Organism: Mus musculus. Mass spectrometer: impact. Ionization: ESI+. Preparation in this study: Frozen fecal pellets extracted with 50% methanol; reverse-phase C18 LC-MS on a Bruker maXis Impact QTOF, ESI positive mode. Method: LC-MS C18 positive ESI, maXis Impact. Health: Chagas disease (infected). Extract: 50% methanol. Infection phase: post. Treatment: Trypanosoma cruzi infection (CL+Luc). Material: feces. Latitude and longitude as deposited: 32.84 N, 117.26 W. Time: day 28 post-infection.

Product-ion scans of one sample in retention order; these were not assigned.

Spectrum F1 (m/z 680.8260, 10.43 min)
#m/z	интенсивность [%]
678.4553	100.0
677.7133	97.6
677.4581	88.3
677.9622	76.5
677.7961	72.1
678.7018	67.7
505.3370	58.5
563.3819	55.2
678.9506	54.2
447.2938	50.7

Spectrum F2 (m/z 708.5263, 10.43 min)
#m/z	интенсивность [%]
682.4683	100.0
706.4730	79.7
117.0966	79.5
505.3367	64.4
621.4213	64.3
679.4587	64.3
446.2892	61.2
447.2962	61.1
563.3801	58.6
389.2548	56.4

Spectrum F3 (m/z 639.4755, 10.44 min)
#m/z	интенсивность [%]
447.2949	100.0
389.2551	76.2
438.2920	69.0
467.3116	65.8
505.3373	64.0
409.2695	63.1
117.0970	56.0
380.2505	48.8
563.3810	47.6
621.4212	43.1

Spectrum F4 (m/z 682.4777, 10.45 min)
#m/z	интенсивность [%]
447.2958	100.0
679.4595	96.5
438.2906	79.6
431.2834	77.3
402.2626	76.8
117.0965	76.2
460.3039	75.4
505.3356	74.4
467.3107	74.3
433.2804	73.2

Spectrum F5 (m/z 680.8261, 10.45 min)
#m/z	интенсивность [%]
677.7106	100.0
678.7019	91.0
447.2941	88.3
677.9614	87.5
117.0963	83.2
433.2789	79.0
460.3036	78.6
621.4178	76.9
505.3372	75.2
389.2549	74.0

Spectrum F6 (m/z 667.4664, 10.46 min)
#m/z	интенсивность [%]
648.1083	100.0
648.4477	92.7
467.3127	75.3
447.2968	67.2
389.2542	66.4
563.3804	60.5
621.4203	59.6
438.2904	57.1
117.0964	52.6
409.2700	51.5

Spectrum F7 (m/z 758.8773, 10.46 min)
#m/z	интенсивность [%]
117.0971	100.0
755.1757	94.4
755.5049	81.2
175.1378	75.1
447.2960	69.8
737.5054	69.5
755.8477	67.5
461.2913	65.4
490.3143	58.7
679.4595	57.7

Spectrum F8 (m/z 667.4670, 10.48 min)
#m/z	интенсивность [%]
621.4194	100.0
447.2936	91.8
505.3365	88.8
563.3768	84.0
467.3123	77.3
438.2901	71.7
389.2535	70.6
409.2704	63.5
380.2487	58.8
117.0967	58.6

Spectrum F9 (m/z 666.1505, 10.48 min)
#m/z	интенсивность [%]
663.1196	100.0
447.2958	73.4
662.7847	72.1
663.4532	61.0
621.4196	60.9
505.3362	51.8
467.3118	50.7
563.3783	49.8
438.2902	47.0
389.2542	44.8

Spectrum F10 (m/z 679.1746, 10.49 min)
#m/z	интенсивность [%]
117.0969	100.0
621.4208	95.2
447.2954	92.1
665.4459	89.6
431.2826	88.6
467.3116	83.6
460.3051	83.4
505.3376	82.1
389.2546	77.8
489.3226	77.3

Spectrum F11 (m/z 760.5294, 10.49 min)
#m/z	интенсивность [%]
432.2741	100.0
490.3190	93.5
461.2949	91.5
117.0966	86.0
679.4590	85.3
563.3822	83.1
438.2896	81.0
737.5004	79.5
519.3342	79.4
447.2964	75.1

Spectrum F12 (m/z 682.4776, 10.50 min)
#m/z	интенсивность [%]
682.4680	100.0
679.4618	4.2
447.2956	4.2
460.3044	3.6
117.0968	3.6
505.3359	3.6
431.2827	3.5
438.2914	3.5
433.2809	3.4
389.2540	3.3

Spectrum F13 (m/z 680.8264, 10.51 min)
#m/z	интенсивность [%]
447.2957	100.0
117.0968	92.1
505.3376	82.6
621.4187	81.8
665.4451	78.9
433.2803	77.3
607.4047	71.5
431.2823	71.1
491.3210	70.6
389.2546	67.3

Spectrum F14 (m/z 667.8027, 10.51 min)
#m/z	интенсивность [%]
667.7928	100.0
447.2959	7.8
438.2915	7.0
621.4207	5.8
467.3118	5.4
389.2543	5.4
505.3365	5.4
409.2709	5.4
563.3786	5.3
380.2497	4.5

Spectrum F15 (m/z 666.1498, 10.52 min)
#m/z	интенсивность [%]
447.2961	100.0
505.3372	82.2
438.2920	70.8
621.4203	68.7
389.2542	66.7
563.3781	66.4
467.3143	63.3
409.2710	62.7
496.3336	48.7
117.0970	48.6

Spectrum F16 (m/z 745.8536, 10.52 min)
#m/z	интенсивность [%]
497.3233	100.0
468.3034	99.3
679.4629	96.6
439.2813	96.5
447.2966	95.1
175.1386	86.2
117.0966	85.1
555.3680	83.9
505.3365	79.3
737.5016	77.7

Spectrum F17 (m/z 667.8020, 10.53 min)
#m/z	интенсивность [%]
447.2949	100.0
505.3374	92.5
621.4200	92.2
438.2912	88.1
389.2539	86.3
563.3776	83.7
467.3121	80.0
409.2707	73.5
380.2489	64.2
496.3306	61.4

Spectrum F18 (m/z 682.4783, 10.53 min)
#m/z	интенсивность [%]
447.2955	100.0
431.2826	91.6
679.4622	89.1
621.4198	86.0
563.3777	80.9
460.3051	79.2
438.2908	79.0
409.2704	78.3
665.4462	77.6
505.3360	76.1

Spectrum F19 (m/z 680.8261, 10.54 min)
#m/z	интенсивность [%]
447.2946	100.0
117.0963	89.8
505.3365	86.6
665.4451	84.4
431.2829	77.3
563.3781	77.1
402.2628	76.8
433.2787	76.6
621.4201	74.7
175.1383	74.3

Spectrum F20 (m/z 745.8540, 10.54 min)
#m/z	интенсивность [%]
497.3231	100.0
468.3016	91.8
175.1382	85.0
447.2944	84.8
679.4603	82.4
563.3775	80.1
409.2689	76.7
117.0964	74.2
438.2892	73.6
505.3359	73.4

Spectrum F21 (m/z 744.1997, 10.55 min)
#m/z	интенсивность [%]
447.2937	100.0
117.0965	95.5
175.1386	86.6
737.5047	85.7
621.4218	72.7
739.4794	72.4
497.3227	71.3
505.3393	70.8
467.3107	68.4
389.2529	67.2

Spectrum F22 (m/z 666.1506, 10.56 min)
#m/z	интенсивность [%]
447.2956	100.0
621.4207	79.4
505.3371	79.0
389.2541	76.3
563.3784	74.3
467.3118	67.0
409.2713	63.7
438.2923	60.0
117.0971	50.6
496.3336	50.1

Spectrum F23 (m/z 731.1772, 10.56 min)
#m/z	интенсивность [%]
731.1667	100.0
475.3098	4.0
447.2946	3.9
679.4602	3.8
417.2675	3.8
563.3784	3.6
117.0967	3.4
438.2902	3.2
504.3303	3.1
533.3524	3.1

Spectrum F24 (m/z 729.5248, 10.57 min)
#m/z	интенсивность [%]
117.0964	100.0
175.1376	91.7
447.2968	87.9
563.3794	84.0
475.3089	80.5
446.2892	77.2
505.3356	68.4
621.4200	66.7
504.3292	65.0
679.4621	62.9

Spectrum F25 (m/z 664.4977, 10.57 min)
#m/z	интенсивность [%]
447.2956	100.0
505.3376	92.2
621.4210	90.0
389.2538	85.3
563.3785	83.9
438.2913	77.8
467.3123	75.4
409.2708	67.5
496.3338	62.2
380.2486	59.5

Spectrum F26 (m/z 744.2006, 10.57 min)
#m/z	интенсивность [%]
117.0967	100.0
505.3381	79.3
175.1385	78.3
737.5016	70.8
447.2954	66.7
438.2899	66.4
157.1274	63.7
468.3033	58.7
496.3312	58.4
233.1803	58.1

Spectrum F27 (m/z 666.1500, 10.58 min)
#m/z	интенсивность [%]
447.2959	100.0
621.4202	86.6
505.3380	85.3
563.3784	77.1
389.2546	75.3
467.3125	67.8
409.2715	66.3
438.2917	63.3
117.0966	54.3
380.2492	50.0

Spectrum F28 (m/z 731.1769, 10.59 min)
#m/z	интенсивность [%]
731.1678	100.0
447.2960	4.4
117.0973	3.8
505.3358	3.4
417.2689	3.4
409.2700	3.3
621.4184	3.3
504.3300	3.2
446.2893	3.1
563.3788	3.0

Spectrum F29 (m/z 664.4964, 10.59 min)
#m/z	интенсивность [%]
447.2959	100.0
505.3377	86.5
621.4201	84.7
389.2554	82.8
438.2927	80.7
563.3787	79.8
409.2707	75.7
467.3127	74.8
496.3336	57.2
380.2484	51.0

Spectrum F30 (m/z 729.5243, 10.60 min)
#m/z	интенсивность [%]
117.0970	100.0
475.3101	98.0
446.2879	95.5
447.2968	95.1
563.3758	91.9
679.4622	91.8
175.1382	83.3
621.4205	83.3
505.3371	82.6
389.2542	72.6

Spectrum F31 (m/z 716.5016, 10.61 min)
#m/z	интенсивность [%]
716.4923	100.0
117.0969	5.0
424.2766	4.3
467.3111	4.2
679.4622	4.2
505.3383	4.1
447.2950	3.9
621.4214	3.9
453.2981	3.8
438.2925	3.8

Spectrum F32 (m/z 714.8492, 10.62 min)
#m/z	интенсивность [%]
453.2986	100.0
424.2769	95.9
447.2958	94.4
175.1393	92.4
709.4738	91.8
563.3772	89.5
679.4631	87.5
438.2925	86.1
117.0969	80.6
505.3378	78.3

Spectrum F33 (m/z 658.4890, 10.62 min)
#m/z	интенсивность [%]
447.2959	100.0
389.2549	97.4
655.7002	91.5
505.3368	88.4
438.2917	86.4
409.2715	82.5
655.9474	74.7
467.3132	69.7
563.3785	67.9
117.0969	65.6

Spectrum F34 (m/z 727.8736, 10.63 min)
#m/z	интенсивность [%]
446.2903	100.0
117.0969	98.9
504.3325	96.2
563.3806	94.4
679.4628	91.0
725.4885	87.4
621.4187	85.4
447.2967	84.5
405.2498	84.0
505.3374	83.7

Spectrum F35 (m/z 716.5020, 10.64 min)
#m/z	интенсивность [%]
716.4923	100.0
453.2964	4.2
447.2971	4.0
482.3184	4.0
117.0967	3.9
679.4643	3.7
424.2766	3.5
563.3801	3.3
438.2932	3.3
467.3124	3.2

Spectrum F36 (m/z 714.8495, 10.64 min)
#m/z	интенсивность [%]
447.2953	100.0
482.3195	95.5
117.0967	93.1
453.2979	89.7
679.4628	86.4
505.3405	84.1
395.2552	80.9
563.3779	80.6
424.2771	78.1
511.3387	77.4

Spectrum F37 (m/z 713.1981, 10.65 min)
#m/z	интенсивность [%]
453.2968	100.0
621.4232	91.2
117.0970	84.0
467.3132	75.9
424.2762	75.8
447.2965	75.0
175.1387	73.1
709.4714	72.4
679.4631	71.0
419.2642	70.3

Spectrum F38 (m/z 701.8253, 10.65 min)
#m/z	интенсивность [%]
701.8165	100.0
117.0963	5.6
460.3045	5.2
438.2928	5.2
433.2807	5.1
679.4650	5.1
505.3377	4.8
389.2554	4.7
447.2947	4.7
682.4626	4.5

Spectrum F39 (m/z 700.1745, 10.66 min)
#m/z	интенсивность [%]
505.3367	100.0
679.4608	99.1
431.2841	94.2
175.1383	84.1
447.2967	81.4
489.3284	80.2
621.4241	79.4
697.1433	78.7
117.0968	77.8
402.2638	77.5

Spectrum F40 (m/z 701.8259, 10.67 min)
#m/z	интенсивность [%]
447.2947	100.0
117.0956	99.9
679.4637	97.4
431.2815	97.2
460.3034	95.2
402.2612	91.5
409.2697	88.5
389.2544	87.9
665.4448	86.5
467.3112	83.7

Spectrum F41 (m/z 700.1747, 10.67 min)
#m/z	интенсивность [%]
175.1395	100.0
447.2947	96.9
460.3017	95.4
679.4598	88.3
117.0969	84.1
389.2545	80.4
409.2688	80.2
402.2609	79.6
431.2813	76.0
433.2789	70.8

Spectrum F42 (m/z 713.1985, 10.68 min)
#m/z	интенсивность [%]
117.0964	100.0
453.2953	88.0
438.2898	86.7
482.3178	83.6
709.4741	81.6
447.2950	80.7
175.1387	78.8
467.3107	76.2
389.2515	76.0
679.4589	74.9

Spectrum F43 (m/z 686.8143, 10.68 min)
#m/z	интенсивность [%]
667.7916	100.0
667.4565	70.3
668.1227	43.6
679.4600	32.3
447.2911	29.6
621.4168	28.4
505.3348	28.3
467.3152	27.3
409.2692	26.8
438.2899	26.1

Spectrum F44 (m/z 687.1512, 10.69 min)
#m/z	интенсивность [%]
667.4562	100.0
667.7922	82.6
447.2944	68.1
117.0965	65.1
467.3127	56.8
496.3317	56.4
409.2690	54.0
438.2884	53.0
505.3363	52.0
621.4198	52.0

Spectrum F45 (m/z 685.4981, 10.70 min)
#m/z	интенсивность [%]
682.4643	100.0
682.1312	48.9
682.8016	45.2
621.4184	31.2
682.2017	28.7
438.2895	27.5
447.2926	26.0
683.1341	25.6
409.2707	25.1
467.3111	24.6

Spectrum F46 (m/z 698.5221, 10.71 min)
#m/z	интенсивность [%]
505.3353	100.0
409.2701	95.8
431.2811	93.3
438.2895	91.6
489.3247	91.2
117.0969	89.5
433.2793	89.2
460.3020	85.8
447.2947	84.0
375.2365	78.7

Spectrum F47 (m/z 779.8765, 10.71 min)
#m/z	интенсивность [%]
175.1371	100.0
117.0959	97.9
447.2936	91.2
438.2892	80.5
679.4563	75.5
99.0858	72.1
432.2714	72.1
409.2675	68.1
548.3563	65.1
467.3029	64.3

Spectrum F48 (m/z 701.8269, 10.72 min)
#m/z	интенсивность [%]
460.3041	100.0
433.2811	99.4
505.3375	96.7
438.2917	92.8
447.2957	92.2
117.0966	90.7
679.4631	87.8
409.2706	85.7
431.2829	84.0
621.4198	82.1

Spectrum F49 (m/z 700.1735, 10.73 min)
#m/z	интенсивность [%]
447.2975	100.0
491.3223	87.1
489.3248	87.1
117.0963	85.8
621.4203	82.5
505.3362	80.8
460.3055	80.4
433.2802	78.3
467.3108	77.7
679.4637	77.5

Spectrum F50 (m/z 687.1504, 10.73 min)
#m/z	интенсивность [%]
447.2951	100.0
438.2906	98.3
505.3365	91.0
679.4623	88.1
409.2717	87.4
496.3337	74.2
563.3789	73.2
621.4195	71.2
467.3120	67.6
389.2544	65.6

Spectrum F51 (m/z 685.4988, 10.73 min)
#m/z	интенсивность [%]
447.2962	100.0
679.4634	93.1
505.3370	85.8
389.2555	80.1
563.3781	77.1
438.2927	74.8
409.2701	72.8
621.4202	69.5
682.4621	69.3
467.3122	63.7

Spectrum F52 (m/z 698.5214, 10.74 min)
#m/z	интенсивность [%]
447.2955	100.0
460.3055	96.3
438.2921	92.4
433.2793	91.8
665.4468	88.0
117.0970	85.9
505.3386	83.4
489.3256	82.8
389.2547	82.1
621.4207	78.8

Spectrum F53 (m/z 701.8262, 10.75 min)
#m/z	интенсивность [%]
431.2830	100.0
438.2910	79.6
447.2957	77.8
460.3045	77.6
679.4605	72.6
402.2625	66.6
117.0968	64.6
505.3357	64.3
409.2698	62.8
489.3224	62.5

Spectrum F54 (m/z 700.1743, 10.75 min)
#m/z	интенсивность [%]
117.0967	100.0
447.2955	97.8
505.3394	94.2
679.4619	92.8
489.3247	92.2
665.4462	91.7
438.2915	91.7
431.2814	90.3
433.2788	89.6
389.2549	87.0

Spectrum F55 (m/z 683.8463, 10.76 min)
#m/z	интенсивность [%]
447.2963	100.0
679.4634	95.7
438.2911	85.3
505.3369	79.8
621.4197	79.6
409.2704	76.6
563.3779	74.3
389.2532	70.9
496.3329	65.5
117.0969	61.9

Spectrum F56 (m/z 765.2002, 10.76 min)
#m/z	интенсивность [%]
765.1888	100.0
117.0966	5.6
526.3465	4.7
157.1277	4.4
468.2978	4.2
447.2940	3.6
439.2829	3.4
679.4621	3.3
497.3245	3.3
381.2411	3.2

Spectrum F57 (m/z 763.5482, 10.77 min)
#m/z	интенсивность [%]
175.1376	100.0
505.3355	95.9
157.1272	92.0
117.0960	87.9
621.4205	86.1
497.3247	84.8
447.2951	82.4
468.3005	76.7
679.4680	73.9
99.0863	73.7

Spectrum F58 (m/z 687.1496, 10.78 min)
#m/z	интенсивность [%]
687.1393	100.0
447.2951	7.2
679.4615	6.8
438.2904	6.4
467.3112	6.2
505.3362	6.0
621.4191	5.7
563.3774	5.4
389.2541	5.3
409.2710	5.0

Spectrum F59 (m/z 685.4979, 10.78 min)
#m/z	интенсивность [%]
447.2946	100.0
679.4610	90.5
438.2918	86.0
621.4191	84.9
505.3357	78.0
409.2700	76.4
389.2533	75.5
467.3117	72.5
563.3786	64.4
117.0967	54.2

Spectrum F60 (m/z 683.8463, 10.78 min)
#m/z	интенсивность [%]
679.4615	100.0
438.2912	96.2
447.2952	94.4
505.3356	89.1
467.3123	81.6
409.2693	81.0
389.2531	78.7
563.3781	78.0
621.4199	75.6
496.3326	71.9

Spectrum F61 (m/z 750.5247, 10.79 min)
#m/z	интенсивность [%]
737.5032	100.0
679.4609	95.1
417.2665	90.3
117.0966	89.9
446.2878	88.0
701.8169	87.0
447.2940	86.1
388.2491	70.6
504.3318	70.5
438.2928	70.1

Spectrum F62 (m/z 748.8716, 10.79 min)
#m/z	интенсивность [%]
117.0964	100.0
737.5038	71.7
175.1369	71.0
621.4190	69.5
679.4630	68.7
446.2876	67.0
504.3284	59.9
533.3499	56.7
447.2973	56.0
389.2570	54.6

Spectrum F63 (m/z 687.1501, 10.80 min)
#m/z	интенсивность [%]
447.2957	100.0
679.4633	99.0
438.2912	90.5
467.3124	79.6
621.4210	79.5
409.2697	78.5
505.3377	76.5
496.3326	72.5
389.2535	68.4
563.3784	66.3

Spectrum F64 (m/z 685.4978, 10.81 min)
#m/z	интенсивность [%]
679.4613	100.0
447.2956	94.2
505.3370	85.5
621.4202	79.4
467.3129	79.1
563.3785	78.6
438.2911	76.2
389.2539	67.8
409.2699	66.2
496.3329	60.4

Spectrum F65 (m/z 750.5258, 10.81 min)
#m/z	интенсивность [%]
446.2872	100.0
467.3126	88.0
117.0966	84.9
447.2947	84.3
679.4605	76.6
409.2690	71.9
505.3338	71.1
504.3297	70.8
388.2469	69.7
438.2905	69.7

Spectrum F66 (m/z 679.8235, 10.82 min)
#m/z	интенсивность [%]
447.2949	100.0
505.3371	70.6
409.2697	68.5
621.4207	64.2
438.2920	63.9
117.0960	57.3
563.3775	56.1
389.2541	55.7
175.1385	53.1
467.3125	52.0

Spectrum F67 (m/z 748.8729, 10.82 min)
#m/z	интенсивность [%]
117.0969	100.0
679.4598	76.6
157.1270	73.5
505.3354	72.6
504.3311	64.7
475.3109	63.6
175.1373	63.5
737.5036	62.4
563.3806	60.5
446.2881	59.6

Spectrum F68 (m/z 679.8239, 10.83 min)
#m/z	интенсивность [%]
447.2963	100.0
505.3364	90.9
117.0974	82.7
389.2549	80.8
467.3127	77.8
438.2933	75.3
621.4213	73.6
563.3781	71.7
496.3335	64.0
409.2711	63.2

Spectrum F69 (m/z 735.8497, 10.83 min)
#m/z	интенсивность [%]
735.8388	100.0
687.1429	5.7
438.2925	5.5
453.2968	5.2
686.8065	5.0
482.3224	4.6
511.3407	4.6
687.4754	4.5
679.4599	4.4
409.2701	4.3

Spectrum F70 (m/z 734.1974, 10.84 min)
#m/z	интенсивность [%]
687.1402	100.0
117.0969	95.5
686.8085	80.6
175.1385	66.7
687.4718	64.6
453.2967	63.3
447.2964	62.6
679.4620	62.1
505.3348	55.1
419.2641	48.9

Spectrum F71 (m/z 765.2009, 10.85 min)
#m/z	интенсивность [%]
765.1912	100.0
467.3124	5.0
679.4653	5.0
468.3017	4.9
497.3232	4.6
117.0975	4.4
439.2827	4.3
686.8036	4.3
438.2872	4.2
447.2979	4.1

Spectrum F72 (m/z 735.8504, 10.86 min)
#m/z	интенсивность [%]
453.2950	100.0
687.1404	97.5
395.2538	95.3
686.8037	92.8
482.3178	91.1
117.0963	87.6
447.2967	85.3
409.2713	83.4
389.2550	83.1
424.2757	80.6

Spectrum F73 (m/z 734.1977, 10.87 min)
#m/z	интенсивность [%]
687.1379	100.0
447.2961	84.2
175.1382	80.2
679.4586	76.2
687.4745	73.4
453.2973	72.7
438.2905	72.5
505.3362	71.1
117.0965	69.4
686.8050	68.7

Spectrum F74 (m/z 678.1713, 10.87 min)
#m/z	интенсивность [%]
674.7026	100.0
674.9544	84.9
467.3129	53.3
447.2960	50.7
438.2904	50.3
505.3343	46.7
409.2699	45.7
675.2013	43.7
389.2529	43.3
117.0964	38.0

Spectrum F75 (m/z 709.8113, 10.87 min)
#m/z	интенсивность [%]
687.1396	100.0
686.8046	91.1
687.4734	75.8
687.8065	37.5
706.4838	26.5
706.1476	20.4
706.8185	17.5
688.1389	15.3
707.7184	10.3
707.4778	8.6

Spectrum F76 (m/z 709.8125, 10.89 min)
#m/z	интенсивность [%]
687.1394	100.0
686.8064	87.7
687.4760	71.6
706.4850	46.9
687.8074	40.0
706.1511	32.7
706.8219	31.2
688.1437	13.0
707.4777	12.9
707.1544	12.0

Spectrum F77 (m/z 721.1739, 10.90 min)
#m/z	интенсивность [%]
721.1635	100.0
701.8152	5.9
505.3382	5.3
460.3082	4.6
489.3256	4.6
701.4825	4.3
679.4625	4.3
117.0977	4.3
467.3130	4.3
438.2916	4.2

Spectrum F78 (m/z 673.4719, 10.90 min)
#m/z	интенсивность [%]
175.1381	100.0
117.0971	85.6
670.4596	69.2
505.3345	65.0
447.2977	62.1
621.4172	60.3
670.9565	57.1
563.3768	54.6
115.0805	48.3
157.1280	45.8

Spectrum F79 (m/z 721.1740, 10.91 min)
#m/z	интенсивность [%]
721.1639	100.0
431.2822	5.4
447.2958	4.8
467.3112	4.8
460.3078	4.2
117.0972	4.2
563.3796	4.1
438.2891	4.1
621.4193	3.9
489.3213	3.6

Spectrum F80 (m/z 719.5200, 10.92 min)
#m/z	интенсивность [%]
117.0964	100.0
679.4610	96.8
433.2802	87.6
716.4911	86.2
431.2827	84.2
563.3755	79.5
505.3394	77.8
489.3251	75.6
447.2956	75.5
175.1376	74.7

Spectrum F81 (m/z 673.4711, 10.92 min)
#m/z	интенсивность [%]
670.4514	100.0
621.4077	87.5
563.3732	83.0
505.3336	82.6
117.0973	82.0
175.1373	79.2
389.2532	70.5
447.2932	62.0
670.7061	56.1
157.1271	49.6

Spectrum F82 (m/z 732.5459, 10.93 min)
#m/z	интенсивность [%]
409.2682	100.0
467.3122	97.5
482.3176	94.3
453.2962	90.2
438.2946	85.1
117.0972	84.1
496.3342	84.1
621.4179	83.8
424.2762	78.9
511.3376	77.3

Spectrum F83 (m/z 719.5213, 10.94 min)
#m/z	интенсивность [%]
117.0959	100.0
460.3044	99.3
431.2830	94.1
489.3245	92.8
447.2962	85.6
409.2725	83.7
438.2924	80.9
679.4608	79.2
467.3142	78.8
505.3367	76.2

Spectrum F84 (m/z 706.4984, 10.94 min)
#m/z	интенсивность [%]
686.8068	100.0
687.1396	94.3
687.4751	64.1
447.2966	32.0
467.3137	31.7
380.2504	29.5
409.2710	29.2
505.3381	27.5
621.4207	27.1
679.4633	26.7

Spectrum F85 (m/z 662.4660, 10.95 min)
#m/z	интенсивность [%]
475.3048	100.0
468.3064	88.6
659.9409	87.0
117.0976	84.4
410.2597	81.2
374.2305	79.3
396.2442	78.7
425.2631	77.8
461.2944	77.8
87.0495	76.8

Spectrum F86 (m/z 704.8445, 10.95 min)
#m/z	интенсивность [%]
701.8159	100.0
702.1511	62.3
701.4814	55.9
686.8058	40.9
687.1418	34.6
702.4841	31.3
409.2722	29.2
438.2920	28.5
447.2969	27.1
703.2311	25.6

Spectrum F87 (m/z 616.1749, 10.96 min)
#m/z	интенсивность [%]
467.3099	100.0
409.2729	66.5
380.2455	59.3
541.3572	55.9
438.2903	48.6
483.3010	48.3
489.3247	47.9
89.0632	42.2
490.3110	41.4
613.4135	40.3

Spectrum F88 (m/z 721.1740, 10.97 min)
#m/z	интенсивность [%]
438.2902	100.0
467.3106	84.3
460.3032	84.2
447.2938	82.6
489.3260	79.8
117.0974	72.6
431.2834	71.6
402.2602	70.4
679.4658	69.5
518.3466	67.6

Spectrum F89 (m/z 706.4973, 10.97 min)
#m/z	интенсивность [%]
438.2907	100.0
687.1402	90.6
409.2702	88.4
447.2947	84.1
496.3318	83.4
686.8034	83.3
505.3339	74.7
467.3108	73.8
621.4177	73.5
563.3773	72.7

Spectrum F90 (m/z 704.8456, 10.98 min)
#m/z	интенсивность [%]
701.8134	100.0
447.2943	71.3
702.1500	65.5
438.2890	64.2
679.4631	63.7
409.2701	60.8
505.3361	60.2
389.2522	57.4
496.3334	53.0
117.0960	52.5

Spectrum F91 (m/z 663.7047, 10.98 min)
#m/z	интенсивность [%]
117.0966	100.0
99.0871	96.5
175.1376	86.4
389.2392	81.0
226.9537	78.1
569.3797	72.1
519.3303	71.8
475.3110	69.7
403.2504	67.6
446.2877	67.1

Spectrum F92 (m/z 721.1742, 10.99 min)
#m/z	интенсивность [%]
460.3035	100.0
438.2909	98.0
431.2811	97.6
505.3339	95.0
402.2619	90.9
467.3103	89.2
447.2946	85.8
117.0965	85.5
409.2708	81.7
518.3442	80.1

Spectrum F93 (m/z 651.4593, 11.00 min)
#m/z	интенсивность [%]
649.4310	100.0
648.4413	75.1
446.2886	61.0
431.2774	52.3
446.7888	51.6
504.3321	50.1
175.1374	49.5
483.3084	48.2
648.9271	47.3
388.2425	47.0

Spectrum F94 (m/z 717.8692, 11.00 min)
#m/z	интенсивность [%]
438.2901	100.0
431.2816	97.2
467.3099	96.8
460.3039	96.2
402.2624	94.9
409.2694	85.0
433.2790	84.3
117.0961	80.2
518.3430	73.0
447.2926	72.7

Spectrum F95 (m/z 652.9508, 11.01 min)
#m/z	интенсивность [%]
651.4436	100.0
504.3324	65.7
570.3720	57.1
175.1376	51.6
519.3349	51.5
548.3503	50.3
439.2820	48.9
468.3019	47.2
540.3613	46.8
482.3196	46.3

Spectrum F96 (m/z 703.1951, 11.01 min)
#m/z	интенсивность [%]
467.3124	100.0
438.2894	96.4
505.3348	91.5
447.2946	89.8
679.4606	89.2
496.3327	89.1
409.2697	79.9
621.4179	73.5
389.2544	72.9
563.3763	68.5

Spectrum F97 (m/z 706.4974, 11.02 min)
#m/z	интенсивность [%]
706.4880	100.0
447.2958	6.8
438.2916	6.7
409.2725	6.5
496.3325	6.5
679.4631	6.1
467.3121	5.8
563.3787	5.3
505.3364	5.3
621.4196	4.9

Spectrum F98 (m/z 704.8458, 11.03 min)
#m/z	интенсивность [%]
447.2939	100.0
679.4627	86.0
563.3784	85.7
438.2914	82.0
409.2694	81.4
621.4211	77.8
505.3363	74.3
389.2533	72.0
467.3109	70.2
496.3326	67.2

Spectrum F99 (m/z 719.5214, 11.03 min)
#m/z	интенсивность [%]
431.2841	100.0
117.0963	93.5
460.3038	90.0
447.2955	80.3
438.2910	74.9
433.2797	73.3
679.4615	70.5
489.3238	69.3
467.3117	67.1
505.3377	66.8

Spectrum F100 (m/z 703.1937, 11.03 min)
#m/z	интенсивность [%]
467.3118	100.0
438.2899	96.3
409.2709	94.8
679.4621	90.5
447.2967	87.3
389.2545	78.9
505.3381	76.6
496.3330	69.9
563.3790	68.4
621.4213	68.1
